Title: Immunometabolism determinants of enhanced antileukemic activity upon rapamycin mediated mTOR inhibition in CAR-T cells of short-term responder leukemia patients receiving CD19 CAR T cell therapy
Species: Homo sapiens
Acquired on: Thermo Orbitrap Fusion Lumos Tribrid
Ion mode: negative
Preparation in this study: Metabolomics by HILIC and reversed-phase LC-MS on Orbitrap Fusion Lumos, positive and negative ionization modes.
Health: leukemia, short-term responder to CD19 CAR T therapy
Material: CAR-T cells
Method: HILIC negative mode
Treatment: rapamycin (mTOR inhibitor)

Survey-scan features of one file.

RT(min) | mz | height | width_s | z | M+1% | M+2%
11.90 | 272.0864 | 3.5e5 | 4 | 1 | 8 | -
11.91 | 278.0005 | 3.5e5 | 10 | - | - | -
11.91 | 355.9781 | 6.5e4 | 13 | - | - | -
11.92 | 325.1254 | 4.2e5 | 4 | 1 | 13 | -
11.92 | 141.0227 | 6.4e4 | 17 | - | - | -
11.92 | 279.9969 | 4.1e4 | 13 | - | - | -
11.93 | 359.1198 | 1.1e5 | 3 | - | - | -
11.93 | 269.0878 | 5.3e4 | 4 | - | - | -
11.93 | 418.9132 | 4.4e4 | 18 | - | - | -
11.93 | 277.0331 | 4.2e4 | 4 | - | - | -
11.94 | 87.0088 | 4.7e5 | 6 | 1 | 4 | -
11.94 | 74.0247 | 3.0e5 | 6 | - | - | -
11.94 | 101.0244 | 2.5e5 | 35 | - | - | -
11.94 | 186.0384 | 2.4e5 | 6 | - | - | -
11.94 | 242.0517 | 2.2e5 | 5 | - | - | -
11.94 | 225.0616 | 1.7e5 | 4 | - | - | -
11.94 | 125.0244 | 1.0e5 | 4 | - | - | -
11.94 | 221.0122 | 8.1e4 | 4 | - | - | -
11.94 | 358.9461 | 6.9e4 | 20 | 1 | 24 | -
11.94 | 231.0600 | 6.2e4 | 5 | - | - | -
11.94 | 177.0405 | 4.6e4 | 15 | - | - | -
11.94 | 253.0566 | 4.3e4 | 4 | - | - | -
11.94 | 255.0723 | 4.0e4 | 4 | - | - | -
11.95 | 174.0408 | 3.9e5 | 4 | 1 | 7 | -
11.95 | 72.9931 | 2.4e5 | 31 | - | - | -
11.95 | 222.0619 | 1.4e5 | 4 | - | - | -
11.95 | 99.0088 | 1.3e5 | 6 | - | - | -
11.95 | 195.0509 | 8.8e4 | 23 | - | - | -
11.95 | 113.0244 | 6.4e4 | 86 | - | - | -
11.95 | 159.0299 | 5.0e4 | 18 | - | - | -
11.96 | 336.9643 | 9.4e4 | 21 | - | - | -
11.96 | 276.9427 | 9.3e4 | 28 | - | - | -
11.96 | 209.0601 | 6.5e4 | 5 | - | - | -
11.96 | 278.9981 | 5.4e4 | 20 | - | - | -
11.96 | 141.0104 | 4.8e4 | 19 | - | - | -
11.96 | 335.0896 | 4.0e4 | 4 | - | - | -
11.97 | 253.0864 | 2.8e5 | 5 | - | - | -
11.97 | 113.0356 | 1.9e5 | 2 | - | - | -
11.97 | 311.1097 | 1.2e5 | 4 | - | - | -
11.98 | 152.9863 | 4.1e4 | 7 | - | - | -
11.99 | 258.0707 | 1.2e5 | 4 | - | - | -
11.99 | 295.0524 | 7.9e4 | 10 | - | - | -
11.99 | 299.0974 | 6.5e4 | 6 | - | - | -
12.00 | 213.0493 | 4.9e5 | 10 | - | - | -
12.00 | 113.0357 | 4.3e5 | 3 | - | - | -
12.00 | 85.0044 | 4.1e5 | 88 | - | - | -
12.00 | 114.0197 | 2.1e5 | 10 | - | - | -
12.01 | 285.0817 | 2.5e5 | 7 | - | - | -
12.01 | 101.0244 | 2.4e5 | 11 | - | - | -
12.02 | 280.1038 | 5.3e4 | 5 | - | - | -
12.02 | 216.0237 | 4.3e4 | 9 | - | - | -
12.03 | 113.0356 | 3.6e5 | 5 | - | - | -
12.03 | 382.9889 | 8.1e4 | 7 | - | - | -
12.03 | 95.0251 | 6.8e4 | 15 | - | - | -
12.04 | 368.0842 | 1.5e5 | 4 | - | - | -
12.04 | 451.0869 | 6.5e4 | 3 | - | - | -
12.04 | 140.0118 | 4.2e4 | 4 | - | - | -
12.05 | 296.0517 | 5.0e5 | 4 | 1 | 7 | -
12.05 | 305.0115 | 3.0e5 | 8 | 1 | 12 | 14
12.05 | 94.9806 | 2.5e5 | 10 | - | - | -
12.05 | 388.0142 | 1.5e5 | 4 | 1 | 15 | 10
12.05 | 378.0550 | 1.1e5 | 4 | - | - | -
12.05 | 328.9591 | 6.9e4 | 13 | - | - | -
12.05 | 248.9734 | 6.8e4 | 90 | - | - | -
12.05 | 182.0223 | 6.3e4 | 6 | - | - | -
12.05 | 200.0329 | 6.2e4 | 5 | - | - | -
12.05 | 251.0051 | 5.1e4 | 9 | - | - | -
12.05 | 334.0077 | 5.0e4 | 4 | - | - | -
12.06 | 115.0401 | 2.1e5 | 25 | - | - | -
12.06 | 194.9059 | 1.1e5 | 72 | - | - | -
12.06 | 465.9914 | 5.4e4 | 4 | - | - | -
12.06 | 231.0277 | 4.2e4 | 12 | - | - | -
12.06 | 330.9560 | 4.0e4 | 12 | - | - | -
12.07 | 147.0299 | 1.7e5 | 15 | - | - | -
12.08 | 174.0884 | 6.5e4 | 6 | - | - | -
12.08 | 131.0826 | 5.9e4 | 5 | - | - | -
12.08 | 213.0170 | 5.9e4 | 14 | - | - | -
12.09 | 294.8883 | 8.1e4 | 24 | - | - | -
12.09 | 146.9660 | 7.4e4 | 13 | - | - | -
12.09 | 141.0234 | 5.8e4 | 21 | - | - | -
12.10 | 129.0558 | 1.6e5 | 111 | - | - | -
12.10 | 258.9573 | 1.0e5 | 24 | - | - | -
12.10 | 338.9641 | 5.3e4 | 29 | - | - | -
12.10 | 235.9204 | 5.0e4 | 23 | - | - | -
12.11 | 484.1547 | 6.4e4 | 6 | - | - | -
12.12 | 115.0037 | 1.9e5 | 8 | - | - | -
12.12 | 158.9932 | 6.1e4 | 79 | - | - | -
12.12 | 114.9204 | 4.0e4 | 4 | - | - | -
12.13 | 96.9763 | 4.9e5 | 78 | - | - | -
12.13 | 176.9495 | 9.8e4 | 25 | - | - | -
12.13 | 178.9451 | 4.3e4 | 24 | - | - | -
12.14 | 254.9610 | 3.0e5 | 29 | - | - | -
12.14 | 314.9281 | 2.8e5 | 28 | - | - | -
12.14 | 257.9607 | 7.4e4 | 24 | - | - | -
12.14 | 396.9309 | 6.8e4 | 28 | - | - | -
12.14 | 414.8874 | 5.7e4 | 19 | - | - | -
12.14 | 288.9689 | 4.5e4 | 4 | - | - | -
12.14 | 282.9577 | 4.0e4 | 22 | - | - | -
12.15 | 310.9021 | 4.3e5 | 24 | 1 | 20 | 20
12.15 | 234.9211 | 3.8e5 | 25 | - | - | -
